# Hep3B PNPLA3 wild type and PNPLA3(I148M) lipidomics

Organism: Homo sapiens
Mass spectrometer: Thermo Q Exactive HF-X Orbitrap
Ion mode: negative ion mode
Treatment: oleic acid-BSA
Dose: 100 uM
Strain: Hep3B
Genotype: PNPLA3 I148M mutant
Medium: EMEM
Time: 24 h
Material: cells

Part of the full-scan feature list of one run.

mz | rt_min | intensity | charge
887.565 | 12.49 | 1.7e6 | 1
816.554 | 12.51 | 5.8e6 | 1
804.506 | 12.51 | 1.6e6 | -
906.623 | 12.51 | 1.4e6 | 1
804.182 | 12.51 | 6.8e5 | -
1632.140 | 12.51 | 5.1e5 | 1
804.157 | 12.52 | 1.2e6 | 3
934.536 | 12.52 | 8.2e5 | 1
201.143 | 12.52 | 6.4e5 | -
805.160 | 12.52 | 5.5e5 | 3
201.395 | 12.52 | 3.9e5 | -
804.577 | 12.54 | 3.5e8 | 1
1564.152 | 12.54 | 1.3e7 | 1
744.555 | 12.54 | 7.9e6 | 1
872.563 | 12.54 | 5.2e6 | 1
766.540 | 12.54 | 4.4e6 | 1
811.267 | 12.54 | 1.2e6 | -
797.968 | 12.54 | 1.2e6 | -
798.959 | 12.54 | 5.7e5 | -
804.995 | 12.55 | 1.2e6 | 2
804.136 | 12.55 | 7.2e5 | 3
201.149 | 12.55 | 6.7e5 | -
805.997 | 12.55 | 5.3e5 | -
805.140 | 12.55 | 4.3e5 | -
1550.116 | 12.57 | 1.3e6 | 1
821.568 | 12.57 | 8.2e5 | 1
804.437 | 12.57 | 5.6e5 | -
797.925 | 12.57 | 4.3e5 | -
888.538 | 12.57 | 4.2e5 | -
790.540 | 12.58 | 3.6e7 | 1
858.527 | 12.58 | 4.6e5 | -
1576.132 | 12.59 | 6.3e5 | 1
812.283 | 12.59 | 5.5e5 | -
1590.168 | 12.62 | 8.8e6 | 1
690.508 | 12.62 | 9.2e5 | 1
1658.158 | 12.62 | 4.3e5 | 1
207.647 | 12.64 | 5.0e5 | -
207.654 | 12.64 | 4.4e5 | -
830.592 | 12.65 | 2.6e8 | 1
770.570 | 12.65 | 4.9e6 | 1
830.157 | 12.65 | 9.4e5 | 2
823.661 | 12.65 | 8.7e5 | -
837.611 | 12.65 | 8.7e5 | -
831.154 | 12.65 | 4.5e5 | -
847.583 | 12.65 | 4.3e5 | -
824.651 | 12.65 | 4.1e5 | -
838.628 | 12.65 | 4.0e5 | -
1684.172 | 12.65 | 3.8e5 | 1
1616.183 | 12.67 | 6.7e6 | 1
831.031 | 12.67 | 8.6e5 | -
900.585 | 12.67 | 6.9e5 | -
831.668 | 12.67 | 6.6e5 | -
960.551 | 12.67 | 6.6e5 | -
831.011 | 12.68 | 5.2e5 | -
838.561 | 12.68 | 4.3e5 | -
889.583 | 12.69 | 7.8e5 | 1
830.395 | 12.69 | 3.7e5 | -
898.579 | 12.71 | 4.3e6 | 1
818.571 | 12.71 | 2.5e6 | 1
830.500 | 12.71 | 1.8e6 | 1
834.604 | 12.71 | 1.4e6 | -
1477.104 | 12.71 | 7.4e5 | 1
830.130 | 12.71 | 6.4e5 | -
214.491 | 12.71 | 6.2e5 | -
830.712 | 12.71 | 6.1e5 | 3
830.447 | 12.71 | 4.9e5 | -
830.764 | 12.71 | 4.3e5 | -
961.552 | 12.71 | 3.7e5 | -
801.613 | 12.72 | 7.5e5 | 1
584.526 | 12.72 | 6.3e5 | 1
863.566 | 12.74 | 1.8e6 | 1
914.553 | 12.74 | 4.3e5 | -
716.524 | 12.75 | 6.6e7 | 1
1502.116 | 12.75 | 2.9e6 | 1
1476.099 | 12.75 | 7.8e5 | -
748.528 | 12.75 | 5.2e5 | -
880.607 | 12.77 | 2.2e6 | 1
784.512 | 12.77 | 9.4e5 | 1
1460.071 | 12.78 | 1.2e6 | 1
754.540 | 12.78 | 6.7e5 | 1
748.469 | 12.84 | 1.1e6 | -
736.681 | 12.84 | 1.0e6 | -
742.896 | 12.84 | 9.7e5 | 1
737.672 | 12.84 | 5.1e5 | -
742.540 | 12.85 | 3.8e8 | 1
1486.084 | 12.85 | 1.1e7 | 1
1528.131 | 12.85 | 6.0e6 | 1
810.527 | 12.85 | 5.3e6 | 1
742.913 | 12.85 | 1.3e6 | 1
742.186 | 12.85 | 8.5e5 | 2
742.165 | 12.87 | 1.3e6 | 1
1508.068 | 12.87 | 6.8e5 | 1
856.527 | 12.87 | 5.0e5 | -
826.502 | 12.87 | 4.7e5 | -
872.498 | 12.88 | 8.8e5 | 1
749.485 | 12.88 | 5.0e5 | -
854.592 | 12.90 | 9.0e6 | 1
742.147 | 12.90 | 7.5e5 | -
792.554 | 12.91 | 1.5e7 | 1
214.493 | 12.91 | 6.6e5 | -
